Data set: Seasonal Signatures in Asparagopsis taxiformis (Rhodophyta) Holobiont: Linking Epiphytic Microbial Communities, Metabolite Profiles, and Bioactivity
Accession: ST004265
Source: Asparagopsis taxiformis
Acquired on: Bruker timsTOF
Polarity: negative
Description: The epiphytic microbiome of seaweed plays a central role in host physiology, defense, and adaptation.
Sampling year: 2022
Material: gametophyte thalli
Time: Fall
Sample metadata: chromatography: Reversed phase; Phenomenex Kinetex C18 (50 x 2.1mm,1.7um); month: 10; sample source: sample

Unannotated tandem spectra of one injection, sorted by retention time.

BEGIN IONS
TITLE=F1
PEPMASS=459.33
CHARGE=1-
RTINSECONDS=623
459.33 100
END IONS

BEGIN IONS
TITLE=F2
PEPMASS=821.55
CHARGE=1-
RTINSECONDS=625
126.91 26
245.15 6
255.22 9
819.36 8
819.54 6
821.33 10
821.55 100
END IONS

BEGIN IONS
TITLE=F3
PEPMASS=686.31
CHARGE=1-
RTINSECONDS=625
126.91 28
312.29 37
641.57 100
642.58 23
684.50 28
686.50 12
END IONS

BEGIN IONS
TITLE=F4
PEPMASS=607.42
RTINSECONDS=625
126.91 100
END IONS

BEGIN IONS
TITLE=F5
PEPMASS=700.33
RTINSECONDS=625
126.90 5
312.29 29
313.29 6
368.36 16
369.36 5
413.69 4
476.28 9
641.57 100
642.57 29
643.58 6
END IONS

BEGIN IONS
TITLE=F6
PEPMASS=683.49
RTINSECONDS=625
126.91 14
281.25 65
312.29 19
478.29 16
533.35 16
683.50 100
END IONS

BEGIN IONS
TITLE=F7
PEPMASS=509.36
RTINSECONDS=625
509.26 100
END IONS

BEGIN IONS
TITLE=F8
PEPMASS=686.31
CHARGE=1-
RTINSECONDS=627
126.91 24
281.25 53
312.29 50
534.35 16
641.57 100
642.57 28
684.50 41
684.52 39
686.51 19
END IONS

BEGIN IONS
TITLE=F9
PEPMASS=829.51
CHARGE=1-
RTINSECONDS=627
249.19 81
250.19 10
253.09 3
301.22 100
302.22 17
485.28 5
537.31 12
538.31 5
769.49 4
785.67 7
END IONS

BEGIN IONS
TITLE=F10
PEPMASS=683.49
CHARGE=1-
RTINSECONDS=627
126.90 26
281.25 40
312.29 26
533.35 18
683.49 100
END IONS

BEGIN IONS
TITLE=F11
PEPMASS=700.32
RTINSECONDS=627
312.29 33
313.29 6
367.33 4
367.36 10
456.27 5
496.28 4
516.29 8
641.57 100
642.58 29
643.58 7
END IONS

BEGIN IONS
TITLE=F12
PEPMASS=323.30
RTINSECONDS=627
323.30 100
END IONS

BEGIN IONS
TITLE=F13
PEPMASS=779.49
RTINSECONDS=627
235.08 7
249.19 94
250.19 19
251.20 100
252.21 15
253.09 5
485.28 7
487.29 22
488.29 7
719.47 5
END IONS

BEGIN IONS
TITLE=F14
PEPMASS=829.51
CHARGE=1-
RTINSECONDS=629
249.19 67
250.19 8
253.09 5
301.22 100
302.22 15
485.28 5
537.31 10
538.31 3
769.49 3
785.67 3
END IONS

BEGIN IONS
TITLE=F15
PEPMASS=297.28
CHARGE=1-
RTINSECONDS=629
221.07 13
297.28 100
END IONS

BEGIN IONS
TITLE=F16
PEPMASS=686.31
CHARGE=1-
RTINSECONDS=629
126.90 10
281.25 9
282.25 14
312.29 33
403.26 9
496.28 12
641.57 100
642.58 28
684.53 12
686.50 13
END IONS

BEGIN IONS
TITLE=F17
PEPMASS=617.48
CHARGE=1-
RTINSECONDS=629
283.27 15
363.18 100
364.19 25
531.38 76
532.37 24
532.38 19
533.37 14
601.45 94
602.46 52
617.48 85
END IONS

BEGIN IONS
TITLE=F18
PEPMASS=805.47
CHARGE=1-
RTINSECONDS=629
126.91 70
161.10 71
315.20 65
329.29 38
761.57 52
805.47 100
END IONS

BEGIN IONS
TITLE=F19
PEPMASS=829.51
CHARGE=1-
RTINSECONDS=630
249.19 82
250.19 10
253.09 6
301.22 100
302.22 22
485.28 8
537.31 15
538.31 5
769.49 3
785.67 7
END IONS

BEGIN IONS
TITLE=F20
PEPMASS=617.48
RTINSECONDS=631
284.27 27
363.19 100
364.19 58
365.19 20
531.37 72
532.37 32
601.45 87
602.46 22
603.46 26
617.48 53
END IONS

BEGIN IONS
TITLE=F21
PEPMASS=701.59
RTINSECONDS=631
126.90 7
312.29 18
313.29 9
476.28 5
496.27 6
516.29 4
641.57 100
642.58 42
643.57 15
701.54 7
END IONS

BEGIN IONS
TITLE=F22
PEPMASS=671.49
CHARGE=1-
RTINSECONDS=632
126.91 5
245.11 4
269.25 25
281.25 26
282.26 5
282.28 8
611.33 5
671.45 4
671.49 100
END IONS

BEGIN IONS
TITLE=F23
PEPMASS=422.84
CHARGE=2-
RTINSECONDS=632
365.29 100
366.29 14
END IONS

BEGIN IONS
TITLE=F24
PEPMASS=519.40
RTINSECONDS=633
329.29 4
458.31 5
459.33 10
460.34 4
473.35 6
473.39 100
474.39 44
519.38 15
END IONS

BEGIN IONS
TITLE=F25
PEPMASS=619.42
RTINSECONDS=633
126.90 31
363.18 82
364.19 59
365.18 52
531.37 100
532.38 75
601.45 72
602.45 68
603.45 45
604.46 29
END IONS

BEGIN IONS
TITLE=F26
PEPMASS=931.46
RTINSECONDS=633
126.90 100
330.29 2
803.54 6
804.48 3
804.56 2
931.45 9
END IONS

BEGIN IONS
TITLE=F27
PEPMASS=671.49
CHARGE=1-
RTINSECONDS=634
116.93 4
126.91 4
130.99 4
255.24 5
269.25 26
281.25 26
282.28 5
284.25 5
611.34 4
671.49 100
END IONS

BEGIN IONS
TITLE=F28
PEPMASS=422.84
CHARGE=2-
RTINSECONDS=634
126.90 3
313.43 3
365.17 4
365.29 100
365.31 3
366.29 8
END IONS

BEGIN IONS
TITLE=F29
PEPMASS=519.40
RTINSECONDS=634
387.27 6
459.33 9
473.38 100
474.39 32
475.38 11
519.39 28
END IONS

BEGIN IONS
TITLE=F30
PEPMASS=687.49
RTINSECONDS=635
126.91 12
375.21 11
641.57 100
642.58 66
643.56 11
643.57 13
687.49 50
END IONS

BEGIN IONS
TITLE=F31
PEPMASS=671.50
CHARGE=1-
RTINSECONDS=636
269.25 29
281.25 14
282.28 5
293.25 5
400.73 7
406.21 8
611.33 7
669.42 7
671.29 8
671.49 100
END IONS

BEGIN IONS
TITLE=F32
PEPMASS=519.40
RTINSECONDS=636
219.09 4
473.38 100
474.39 38
475.39 9
519.39 10
END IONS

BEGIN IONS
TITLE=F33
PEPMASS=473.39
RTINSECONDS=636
219.09 15
278.93 7
387.27 9
388.27 7
457.36 9
460.30 7
473.39 100
END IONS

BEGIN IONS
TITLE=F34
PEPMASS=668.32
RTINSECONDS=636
112.99 39
116.93 70
126.90 66
467.45 64
533.35 100
END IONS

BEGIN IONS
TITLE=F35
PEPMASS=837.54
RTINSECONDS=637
126.90 41
194.98 20
255.23 65
256.24 19
299.20 32
317.21 100
318.22 38
491.32 22
553.30 23
791.53 25
END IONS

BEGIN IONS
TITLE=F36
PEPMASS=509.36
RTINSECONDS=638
126.91 100
END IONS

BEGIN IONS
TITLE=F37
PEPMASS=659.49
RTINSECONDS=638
126.91 19
238.05 13
269.25 39
594.33 13
657.48 16
659.50 100
END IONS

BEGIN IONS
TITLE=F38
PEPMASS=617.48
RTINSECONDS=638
126.90 17
363.18 100
364.19 18
365.18 16
531.37 72
532.37 48
533.38 16
601.45 83
602.45 41
617.48 41
END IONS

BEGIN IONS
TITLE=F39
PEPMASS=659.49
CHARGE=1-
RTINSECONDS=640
126.90 7
269.25 58
613.33 8
657.49 8
659.45 10
659.49 100
END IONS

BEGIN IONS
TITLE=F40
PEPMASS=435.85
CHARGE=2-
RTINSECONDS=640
438.32 53
529.39 100
END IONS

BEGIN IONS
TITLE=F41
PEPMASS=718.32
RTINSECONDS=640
126.90 33
282.28 35
312.29 100
313.29 33
658.49 17
END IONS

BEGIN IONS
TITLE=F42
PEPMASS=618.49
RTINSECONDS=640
363.18 100
364.19 26
531.37 81
532.35 8
532.38 31
533.38 24
601.45 90
602.46 35
603.46 21
618.49 19
END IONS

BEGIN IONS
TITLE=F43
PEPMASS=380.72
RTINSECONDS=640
126.91 100
137.06 5
185.15 5
283.27 8
283.27 5
END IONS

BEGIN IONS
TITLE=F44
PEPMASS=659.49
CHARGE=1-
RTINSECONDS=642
269.25 45
270.25 11
281.25 6
389.23 6
616.93 4
659.49 100
END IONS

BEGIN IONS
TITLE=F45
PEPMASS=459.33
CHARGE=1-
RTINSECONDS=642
328.33 8
459.33 100
END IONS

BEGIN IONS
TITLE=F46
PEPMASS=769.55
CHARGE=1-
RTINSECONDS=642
126.91 100
281.25 5
301.22 5
769.51 7
769.55 76
769.61 6
END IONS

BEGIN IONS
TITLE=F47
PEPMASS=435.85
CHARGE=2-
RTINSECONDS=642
181.09 100
400.71 59
END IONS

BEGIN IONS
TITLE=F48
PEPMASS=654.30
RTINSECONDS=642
112.99 100
118.99 11
126.90 9
162.98 13
312.29 7
415.22 5
END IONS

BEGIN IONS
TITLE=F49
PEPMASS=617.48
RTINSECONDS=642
126.91 20
363.18 77
364.19 54
531.37 78
532.38 27
533.37 11
601.45 100
602.46 28
603.45 13
617.48 54
END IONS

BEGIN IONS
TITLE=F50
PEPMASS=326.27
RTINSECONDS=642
281.25 100
END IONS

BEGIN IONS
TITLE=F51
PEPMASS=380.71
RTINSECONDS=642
124.08 5
126.91 100
151.42 5
283.26 8
380.72 7
END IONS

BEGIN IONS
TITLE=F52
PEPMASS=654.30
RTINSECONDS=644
111.12 6
112.99 100
118.99 17
162.98 70
163.43 6
195.02 6
312.29 14
END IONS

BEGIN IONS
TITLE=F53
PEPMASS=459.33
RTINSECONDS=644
281.28 8
323.31 8
459.33 100
END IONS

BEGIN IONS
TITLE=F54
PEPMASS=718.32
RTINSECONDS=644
126.91 17
282.28 12
312.29 100
END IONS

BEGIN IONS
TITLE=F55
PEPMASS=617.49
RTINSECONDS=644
126.91 31
363.19 100
364.18 52
365.19 20
531.37 78
532.38 41
601.45 55
602.45 77
603.45 15
617.49 78
END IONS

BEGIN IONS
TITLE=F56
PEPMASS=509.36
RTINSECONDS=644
509.26 100
END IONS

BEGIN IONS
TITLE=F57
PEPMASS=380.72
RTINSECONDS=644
117.40 6
126.91 100
262.29 6
283.27 8
380.71 25
END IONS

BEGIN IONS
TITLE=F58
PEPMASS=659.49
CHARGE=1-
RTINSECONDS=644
126.91 6
185.12 8
255.24 10
269.25 46
270.25 11
612.33 7
659.50 100
END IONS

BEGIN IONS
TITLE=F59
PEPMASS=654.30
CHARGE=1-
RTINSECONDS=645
112.99 10
118.99 36
126.91 5
155.01 7
162.98 100
163.99 3
195.02 2
312.29 33
313.30 5
534.31 2
END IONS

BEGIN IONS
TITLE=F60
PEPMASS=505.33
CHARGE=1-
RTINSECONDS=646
458.84 5
459.33 100
460.33 45
461.34 7
477.34 13
END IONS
